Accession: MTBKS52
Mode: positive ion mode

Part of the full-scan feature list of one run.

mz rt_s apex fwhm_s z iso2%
165.986 697 2.2e1 6 - -
597.344 697 5.1e0 4 - -
100.956 698 8.6e0 7 - -
491.149 698 4.1e0 3 - -
139.991 698 5.5e1 6 - -
116.969 698 5.1e0 5 - -
101.070 699 1.7e1 4 - -
101.004 699 5.1e0 4 - -
114.016 699 5.1e0 4 - -
529.256 700 2.6e1 6 - -
560.156 700 1.2e1 7 - -
353.270 700 7.2e1 3 - -
145.951 700 1.7e1 6 - -
538.300 701 2.8e1 6 - -
112.967 701 1.5e1 5 - -
487.251 701 4.3e1 3 - -
279.231 701 4.1e1 5 - -
143.966 701 3.8e1 14 - -
635.206 701 3.6e1 5 - -
171.996 701 1.2e1 7 - -
153.013 701 4.1e0 5 - -
113.967 702 6.8e1 13 - -
336.264 702 3.2e1 3 - -
112.518 702 2.8e1 10 - -
632.220 702 2.3e1 3 - -
580.289 702 2.2e1 4 - -
243.206 702 8.1e0 3 - -
141.000 702 3.0e1 4 - -
159.968 702 1.3e1 4 - -
100.015 702 1.0e1 5 - -
153.988 702 9.2e0 4 - -
144.987 702 6.1e0 4 - -
109.512 702 4.1e0 4 - -
579.294 703 8.1e1 5 - -
113.014 703 2.9e1 6 - -
102.028 703 5.1e0 4 - -
186.951 703 2.5e1 5 - -
172.969 703 1.2e1 5 - -
537.303 704 5.5e1 10 - -
128.955 704 3.9e1 4 - -
138.972 704 1.6e1 4 - -
366.363 704 1.2e1 6 - -
260.890 704 7.1e0 5 - -
183.967 704 6.1e0 4 - -
126.969 704 1.2e1 5 - -
184.987 705 4.4e1 4 - -
110.516 705 1.2e1 3 - -
115.966 705 3.3e1 8 - -
144.979 705 1.1e1 6 - -
488.239 705 1.0e1 4 - -
149.044 705 6.1e0 4 - -
139.992 706 6.1e1 5 - -
113.519 706 7.1e0 4 - -
155.967 707 7.9e0 5 - -
182.974 707 6.2e1 5 - -
125.960 707 1.1e1 5 - -
101.072 708 1.6e1 10 - -
1102.841 708 5.1e0 5 - -
143.958 708 3.6e1 5 - -
111.522 709 3.9e1 9 - -
183.969 709 1.1e1 3 - -
117.960 709 9.1e0 4 - -
101.010 709 9.1e0 6 - -
113.013 710 2.7e1 7 - -
110.973 710 5.5e0 6 - -
149.039 710 5.1e0 3 - -
140.996 710 4.5e1 6 - -
126.967 710 1.1e1 6 - -
184.989 711 5.0e1 10 - -
110.020 711 5.6e1 4 - -
487.245 711 4.5e1 4 - -
100.016 711 1.0e1 3 - -
195.981 711 6.1e0 6 - -
559.167 712 8.5e0 4 - -
110.519 712 8.1e0 4 - -
139.988 713 6.9e1 3 - -
140.957 713 2.1e1 6 - -
124.964 713 1.2e1 4 - -
114.016 713 8.1e0 5 - -
572.426 714 1.5e1 5 - -
269.212 714 1.3e1 3 - -
114.970 715 1.0e1 4 - -
313.238 715 4.3e1 4 - -
597.305 716 3.4e1 4 - -
146.982 716 7.1e0 3 - -
153.007 716 4.1e0 4 - -
186.147 716 3.0e0 5 - -
445.316 717 5.6e1 7 - -
111.516 717 3.6e1 5 - -
254.899 717 7.6e0 7 - -
101.009 717 1.2e1 6 - -
102.032 717 6.1e0 5 - -
511.385 717 5.1e0 6 - -
113.018 718 2.4e1 10 - -
149.982 718 1.9e1 4 - -
100.952 718 6.1e0 3 - -
243.886 718 1.4e1 4 - -
484.388 719 4.1e1 3 - -
489.336 719 2.9e1 5 - -
349.292 719 1.2e1 5 - -
416.295 719 1.0e1 5 - -
125.956 719 7.1e0 4 - -
529.416 719 1.1e1 7 - -
572.416 720 1.6e1 3 - -
484.380 721 4.4e1 5 - -
126.970 721 1.3e1 6 - -
187.977 721 6.1e0 5 - -
114.017 722 9.1e0 3 - -
523.302 722 7.1e0 3 - -
396.337 723 5.6e1 3 - -
111.523 724 5.3e1 10 - -
130.974 724 3.0e1 7 - -
137.970 724 2.1e1 4 - -
358.271 724 2.8e1 4 - -
596.288 724 4.1e0 3 - -
128.955 725 4.4e1 8 - -
112.517 725 2.9e1 5 - -
140.950 725 1.7e1 4 - -
139.992 726 7.8e1 24 - -
117.962 726 1.7e1 3 - -
393.338 726 1.2e1 4 - -
101.005 726 8.1e0 4 - -
415.314 726 4.1e1 4 - -
153.004 726 5.1e0 3 - -
127.971 727 8.6e0 4 - -
109.522 727 5.1e0 5 - -
158.968 727 9.2e1 30 - -
143.963 727 5.4e1 4 - -
111.518 727 3.8e1 3 - -
151.984 727 1.8e1 4 - -
108.960 727 1.2e1 5 - -
213.895 727 6.1e0 6 - -
130.965 728 2.9e1 6 - -
163.992 728 9.5e0 3 - -
256.909 728 8.1e0 3 - -
102.122 728 5.1e0 3 - -
358.257 728 2.5e1 6 - -
485.391 728 1.9e1 5 - -
140.949 728 1.8e1 5 - -
117.969 728 1.1e1 5 - -
100.509 729 5.3e1 33 - -
440.358 729 5.1e1 14 - -
169.980 729 1.8e1 4 - -
619.276 729 1.8e1 4 - -
111.977 729 1.7e1 7 - -
101.507 729 1.0e1 5 - -
125.985 729 9.4e0 4 - -
158.965 730 7.4e1 5 - -
402.277 730 2.6e1 5 - -
522.351 730 8.7e1 12 - -
352.302 730 1.4e1 4 - -
405.265 730 5.1e0 3 - -
114.015 731 8.1e0 5 - -
113.015 732 2.1e1 3 - -
101.072 732 1.6e1 3 - -
114.074 732 7.1e0 4 - -
497.344 732 6.3e1 11 - -
111.521 732 4.8e1 9 - -
254.913 732 9.1e0 9 - -
371.284 733 3.6e1 4 - -
100.958 733 1.0e1 7 - -
242.888 733 9.1e0 4 - -
598.265 733 5.1e0 3 - -
141.000 733 4.1e1 6 - -
284.910 733 1.4e1 4 - -
149.943 733 9.4e0 5 - -
165.991 734 4.3e1 6 - -
354.937 734 4.1e0 4 - -
454.297 734 8.2e1 4 - -
184.993 735 5.4e1 6 - -
140.956 735 3.6e1 4 - -
112.516 735 2.6e1 4 - -
109.024 735 7.9e0 5 - -
113.966 735 7.1e1 55 - -
110.954 735 6.1e0 4 - -
143.966 736 5.7e1 7 - -
112.957 736 9.1e0 3 - -
111.978 737 2.0e1 4 - -
145.973 737 1.3e1 6 - -
489.269 737 1.3e1 5 - -
256.914 737 1.2e1 5 - -
337.262 737 9.1e0 5 - -
159.973 738 1.3e1 6 - -
124.971 738 1.1e1 5 - -
223.986 738 3.8e1 4 - -
243.891 738 2.6e1 2 - -
223.993 739 4.0e1 16 - -
151.981 739 1.4e1 6 - -
224.995 739 1.1e1 7 - -
186.975 740 5.1e1 4 - -
178.999 740 1.2e1 5 - -
112.962 740 1.1e1 4 - -
139.992 740 7.8e1 3 - -
110.019 740 5.9e1 44 - -
184.985 740 5.6e1 3 - -
196.002 740 2.2e1 5 - -
182.969 741 8.2e1 4 - -
111.522 741 5.2e1 9 - -
283.219 741 1.4e1 4 - -
163.993 741 1.3e1 5 - -
488.368 742 6.1e0 6 - -
274.883 742 8.1e0 5 - -
103.968 742 5.4e0 3 - -
112.520 743 3.0e1 11 - -
108.021 743 1.3e1 4 - -
282.903 743 6.9e0 4 - -
161.979 744 6.1e0 5 - -
413.797 744 4.1e0 4 - -
113.016 744 3.7e1 9 - -
130.971 744 2.7e1 4 - -
172.969 744 1.1e1 4 - -
128.954 745 4.1e1 15 - -
149.990 745 1.0e1 4 - -
127.965 745 8.4e0 4 - -
147.946 745 8.1e0 2 - -
101.956 746 7.1e0 6 - -
182.975 747 7.8e1 6 - -
156.994 747 1.7e1 6 - -
153.961 747 9.4e0 3 - -
117.955 748 1.6e1 5 - -
100.008 748 1.5e1 4 - -
109.965 748 7.1e0 4 - -
165.990 749 3.8e1 10 - -
114.019 749 8.7e0 7 - -
184.984 750 6.4e1 4 - -
114.080 750 1.0e1 3 - -
108.963 750 2.1e1 5 - -
149.028 751 2.1e1 3 - -
195.994 751 1.7e1 5 - -
224.977 751 1.3e1 4 - -
112.956 751 1.2e1 3 - -
101.504 751 1.0e1 2 - -
140.953 751 2.4e1 7 - -
130.967 751 2.4e1 11 - -
144.985 751 1.7e1 4 - -
111.520 752 4.6e1 4 - -
137.969 752 2.1e1 5 - -
154.969 752 5.2e1 4 - -
108.020 753 9.1e0 9 - -
115.966 753 4.3e1 20 - -
100.011 753 1.8e1 6 - -
168.000 753 9.1e0 8 - -
495.367 754 7.9e0 5 - -
138.980 755 2.0e1 4 - -
153.983 755 1.4e1 17 - -
579.286 755 1.2e1 6 - -
165.992 755 4.2e1 4 - -
139.991 756 9.5e1 14 - -
184.990 756 7.7e1 8 - -
111.521 758 5.0e1 6 - -
143.962 759 5.5e1 6 - -
112.518 759 3.7e1 9 - -
451.369 759 8.8e0 3 - -
241.888 759 3.4e1 3 - -
108.966 759 1.9e1 10 - -
141.961 760 8.0e1 6 - -
158.962 760 5.5e1 6 - -
140.958 760 4.2e1 4 - -
146.980 760 8.1e0 2 - -
102.509 760 6.5e0 3 - -
129.054 760 3.0e0 4 - -
125.966 760 2.3e1 4 - -
149.026 760 2.1e1 4 - -
163.116 760 4.1e0 4 - -
473.356 761 3.4e1 4 - -
101.510 761 8.1e0 2 - -
249.923 761 5.1e0 5 - -
140.465 761 5.1e0 3 - -
131.932 761 5.1e0 3 - -
110.018 761 4.9e1 4 - -
128.956 761 3.8e1 3 - -
108.019 761 8.5e0 4 - -
523.357 761 7.1e0 4 - -
207.012 761 4.8e0 3 - -
201.981 761 4.1e0 4 - -
512.418 762 1.8e1 4 - -
102.503 762 1.0e1 4 - -
100.509 762 6.6e1 52 - -
155.987 762 1.3e1 3 - -
110.021 763 5.2e1 3 - -
153.953 763 1.3e1 3 - -
114.965 763 7.1e0 5 - -
114.019 763 6.1e0 4 - -
165.994 763 5.4e1 4 - -
261.885 763 4.1e0 4 - -
195.995 764 2.3e1 3 - -
594.603 764 7.1e0 3 - -
140.955 764 2.8e1 4 - -
169.981 764 1.5e1 5 - -
110.951 764 1.0e1 4 - -
149.029 764 1.0e1 5 - -
127.969 764 7.1e0 3 - -
139.035 764 5.3e0 4 - -
579.321 764 5.1e0 3 - -
112.519 765 3.1e1 3 - -
340.363 765 2.7e1 4 - -
130.966 766 1.7e1 4 - -
143.962 766 5.5e1 3 - -
363.321 766 1.5e1 4 - -
224.989 766 1.1e1 7 - -
158.016 766 6.9e0 6 - -
182.972 767 8.5e1 7 - -
124.964 767 1.3e1 4 - -
156.986 767 1.0e1 5 - -
149.939 767 6.1e0 3 - -
101.973 767 5.1e0 6 - -
109.013 767 4.1e0 3 - -
184.989 768 8.1e1 8 - -
186.973 768 5.1e1 2 - -
125.967 768 2.3e1 11 - -
111.521 769 6.0e1 19 - -
282.912 769 1.4e1 5 - -
101.012 769 1.1e1 9 - -
102.506 769 8.1e0 3 - -
261.897 769 4.1e0 2 - -
101.068 769 1.6e1 5 - -
130.972 769 1.6e1 3 - -
110.019 770 5.3e1 37 - -
241.886 770 3.6e1 9 - -
108.022 770 7.1e0 5 - -
474.332 770 7.1e0 6 - -
152.998 771 5.1e0 6 - -
223.991 771 7.1e1 5 - -
144.985 771 1.6e1 5 - -
117.964 771 1.5e1 5 - -
126.979 772 1.4e1 6 - -
101.963 772 6.4e0 3 - -
385.295 772 4.5e1 7 - -
261.889 772 4.1e0 5 - -
243.890 773 2.7e1 8 - -
146.988 773 7.2e0 4 - -
146.959 773 4.1e0 4 - -
335.277 774 1.5e1 4 - -
179.013 774 1.3e1 4 - -
386.286 774 5.1e0 6 - -
125.979 774 2.2e1 5 - -
114.013 774 9.1e0 5 - -
115.961 775 2.3e1 4 - -
159.971 775 1.5e1 6 - -
147.971 775 8.4e0 3 - -
160.967 775 5.1e0 3 - -
150.998 775 4.1e0 6 - -
156.981 775 1.7e1 5 - -
113.526 776 4.1e0 3 - -
172.979 777 1.1e1 6 - -
146.982 777 9.1e0 3 - -
122.959 777 3.0e0 6 - -
113.968 778 4.7e1 10 - -
115.967 778 3.7e1 4 - -
124.965 778 2.1e1 5 - -
138.977 778 2.1e1 3 - -
151.968 778 9.1e0 5 - -
101.076 778 1.6e1 3 - -
335.266 778 1.2e1 4 - -
408.348 778 1.0e1 4 - -
184.991 779 7.4e1 11 - -
113.017 779 3.4e1 20 - -
169.985 779 9.1e0 6 - -
114.091 779 5.1e0 5 - -
114.024 779 5.0e0 4 - -
165.988 780 5.2e1 15 - -
128.953 780 2.9e1 14 - -
186.966 780 4.0e1 6 - -
140.961 780 3.2e1 4 - -
153.985 781 1.0e1 3 - -
109.528 781 5.1e0 5 - -
101.009 782 1.1e1 5 - -
108.017 782 8.1e0 8 - -
161.964 782 5.1e0 3 - -
130.968 783 1.5e1 3 - -
658.481 783 4.1e0 8 - -
341.261 784 3.2e1 4 - -
473.334 784 1.0e1 4 - -
259.904 784 5.8e0 5 - -
145.957 785 2.6e1 5 - -
108.961 785 2.0e1 8 - -
224.992 785 1.9e1 6 - -
438.399 785 8.1e0 4 - -
102.087 785 9.1e0 4 - -
100.956 785 5.1e0 5 - -
124.956 786 9.2e0 4 - -
141.000 787 5.0e1 5 - -
101.071 787 1.9e1 4 - -
169.983 787 1.6e1 4 - -
420.782 787 5.1e0 6 - -
158.968 788 5.8e1 10 - -
115.964 788 3.3e1 6 - -
138.975 788 2.6e1 7 - -
101.006 788 9.0e0 3 - -
113.965 789 4.8e1 6 - -
109.021 789 6.5e0 5 - -
223.989 789 6.2e1 8 - -
165.988 789 4.6e1 5 - -
140.956 789 2.9e1 7 - -
153.971 791 1.2e1 6 - -
111.522 792 6.4e1 20 - -
115.968 792 3.9e1 7 - -
112.515 792 3.2e1 4 - -
114.077 792 1.0e1 7 - -
566.558 792 7.1e0 6 - -
